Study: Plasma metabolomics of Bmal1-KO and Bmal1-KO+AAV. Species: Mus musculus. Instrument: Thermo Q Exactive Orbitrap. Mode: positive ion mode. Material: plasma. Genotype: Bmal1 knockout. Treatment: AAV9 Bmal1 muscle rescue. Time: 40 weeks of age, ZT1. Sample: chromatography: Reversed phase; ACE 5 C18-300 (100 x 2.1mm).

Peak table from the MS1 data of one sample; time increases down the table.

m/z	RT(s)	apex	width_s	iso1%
402.687	45	4.0e5	1	-
572.517	45	3.9e5	1	-
536.574	45	3.9e5	1	-
612.505	45	3.9e5	1	-
456.601	45	3.8e5	1	-
394.648	45	3.8e5	1	-
275.866	45	3.8e5	1	-
450.610	45	3.7e5	1	-
540.569	45	3.7e5	1	-
366.694	45	3.7e5	1	-
408.678	45	3.7e5	1	-
382.668	45	3.5e5	1	-
628.479	45	3.5e5	1	-
568.524	45	3.5e5	1	-
76.040	45	3.4e5	1	-
492.593	45	3.1e5	1	-
476.620	45	3.0e5	1	-
466.634	45	2.9e5	2	-
614.501	45	2.9e5	1	-
500.582	45	2.8e5	1	-
626.481	45	2.7e5	1	-
630.476	45	2.7e5	1	-
688.434	45	2.7e5	1	-
644.451	45	2.7e5	1	-
686.436	45	2.6e5	1	-
596.528	45	2.6e5	1	-
672.459	45	2.6e5	1	-
670.461	45	2.5e5	1	-
442.624	45	2.3e5	1	-
392.650	45	2.3e5	1	-
610.507	45	2.2e5	1	-
528.536	45	2.2e5	1	-
484.609	45	2.1e5	1	-
225.206	45	2.1e5	2	-
350.720	45	2.1e5	1	-
470.578	45	2.1e5	1	-
642.454	45	2.0e5	1	-
594.529	45	2.0e5	1	-
379.803	45	2.0e5	1	-
632.474	45	2.0e5	1	-
588.491	45	2.0e5	1	-
516.557	45	2.0e5	1	-
426.649	45	1.9e5	1	-
584.497	45	1.8e5	1	-
574.515	45	1.8e5	1	-
598.526	45	1.8e5	1	-
398.642	45	1.7e5	1	-
449.741	45	1.5e5	1	-
542.566	45	1.4e5	1	-
525.670	45	1.3e5	1	-
145.984	45	1.3e5	2	-
511.692	45	1.3e5	1	-
270.797	45	1.0e6	1	-
232.807	45	7.1e5	3	-
72.081	45	6.9e5	1	-
274.791	45	6.8e5	2	-
203.931	45	6.1e5	2	-
317.850	45	5.1e5	2	-
344.729	45	4.7e5	1	-
556.543	45	4.1e5	1	-
109.076	45	4.0e5	1	-
143.988	45	3.9e5	3	-
157.073	45	3.9e5	1	-
106.050	45	3.4e5	2	-
112.087	45	3.3e5	1	-
145.097	45	3.3e5	1	-
305.869	45	2.9e5	2	-
247.912	45	2.9e5	1	-
103.123	45	2.6e5	1	-
558.541	45	2.4e5	1	-
165.987	45	2.4e5	2	-
435.764	45	1.8e5	1	-
363.828	45	1.8e5	2	-
277.862	45	1.6e5	1	-
117.138	45	1.5e5	1	-
467.712	45	1.5e5	1	-
534.577	45	1.5e5	1	-
365.826	45	1.3e5	1	-
493.721	45	1.3e5	1	-
453.735	45	1.2e5	1	-
191.102	45	7.3e5	1	-
209.956	45	6.9e5	1	-
198.123	45	6.8e5	1	-
183.110	45	6.8e5	1	-
280.069	45	6.4e5	1	-
227.100	45	5.3e5	1	-
191.138	45	5.0e5	1	-
264.094	45	4.6e5	1	-
261.889	45	4.3e5	2	-
319.847	45	4.2e5	2	-
112.037	45	3.4e5	1	-
87.044	45	3.3e5	1	-
333.823	45	3.2e5	1	-
335.820	45	3.0e5	1	-
375.808	45	2.7e5	1	-
158.875	45	2.7e5	2	-
220.105	45	2.5e5	2	-
321.843	45	1.7e5	2	-
128.011	45	1.6e5	1	-
437.761	45	1.5e5	1	-
405.813	45	1.2e5	1	-
259.891	45	9.3e5	2	-
215.964	45	9.1e5	2	-
243.918	45	8.4e5	2	-
231.937	45	8.1e5	2	-
216.833	45	5.7e5	2	-
196.864	45	5.1e5	2	-
198.862	45	4.9e5	2	-
289.897	45	4.5e5	2	-
301.877	45	4.3e5	2	-
392.901	45	4.2e5	1	-
303.873	45	3.8e5	1	-
149.993	45	3.7e5	1	-
394.899	45	3.6e5	1	-
83.061	45	2.9e5	1	-
393.779	45	2.8e5	1	-
227.943	45	2.8e5	1	-
391.781	45	2.4e5	2	-
352.914	45	2.4e5	1	-
451.739	45	2.3e5	2	-
408.875	45	2.2e5	1	-
410.871	45	2.2e5	1	-
376.928	45	2.1e5	1	-
256.821	45	2.1e5	1	-
509.696	45	2.0e5	1	-
200.858	45	2.0e5	1	-
361.831	45	2.0e5	1	-
526.790	45	2.0e5	1	-
378.925	45	1.9e5	1	-
129.127	45	1.8e5	2	-
291.894	45	1.8e5	2	-
176.115	45	1.6e5	1	-
395.777	45	1.6e5	1	-
115.112	45	1.5e5	2	-
510.815	45	1.5e5	1	-
158.843	45	1.3e5	2	-
334.943	45	1.0e6	1	-
178.008	45	9.8e5	2	-
318.969	45	9.5e5	1	-
222.988	45	8.8e5	2	-
336.940	45	7.9e5	1	-
320.966	45	6.5e5	1	-
133.061	45	5.0e5	2	-
180.003	45	4.9e5	1	-
273.922	45	4.3e5	2	-
155.042	45	4.0e5	2	-
245.914	45	4.0e5	1	-
377.806	45	3.8e5	2	-
374.099	45	3.7e5	3	-
350.916	45	3.3e5	1	-
121.065	45	2.6e5	2	-
359.834	45	2.3e5	1	-
347.854	45	2.2e5	2	-
241.007	45	2.2e5	2	-
113.060	45	2.1e5	2	-
423.980	45	2.0e5	1	-
81.070	45	1.9e5	2	-
322.930	45	1.5e5	1	-
165.974	45	1.5e5	2	-
189.935	45	1.5e5	1	-
285.902	45	1.4e5	1	-
209.011	45	1.4e5	1	-
350.047	46	6.4e5	1	-
187.956	46	4.0e5	2	-
264.972	46	3.5e5	1	-
221.152	46	3.3e5	3	-
332.955	46	2.8e5	1	-
164.029	46	2.7e5	1	-
366.022	46	2.3e5	1	-
157.122	46	1.9e5	2	-
257.948	46	1.8e5	2	-
408.007	46	1.7e5	1	-
248.999	46	1.5e5	1	-
125.060	46	1.5e5	1	-
135.080	46	1.3e5	2	-
142.047	46	7.6e5	3	-
128.017	46	6.6e5	2	-
328.066	46	5.3e5	2	-
355.068	46	2.9e5	1	-
441.073	46	2.9e5	3	-
184.072	46	2.6e5	2	-
91.055	46	2.5e5	2	-
108.011	46	2.5e5	2	-
89.060	46	2.3e5	2	-
220.181	46	1.7e5	2	-
233.026	46	1.5e5	2	-
84.045	46	8.0e5	2	-
84.081	46	7.4e5	2	-
107.049	46	6.6e5	3	-
101.071	46	5.8e5	2	-
288.073	46	5.3e5	1	-
168.005	46	4.9e5	2	-
115.075	46	4.0e5	3	-
215.070	46	4.0e5	1	-
99.081	46	3.3e5	2	-
153.127	46	2.7e5	3	-
137.132	46	2.5e5	2	-
256.102	46	2.3e5	1	-
129.091	46	2.3e5	2	-
221.063	46	2.2e5	2	-
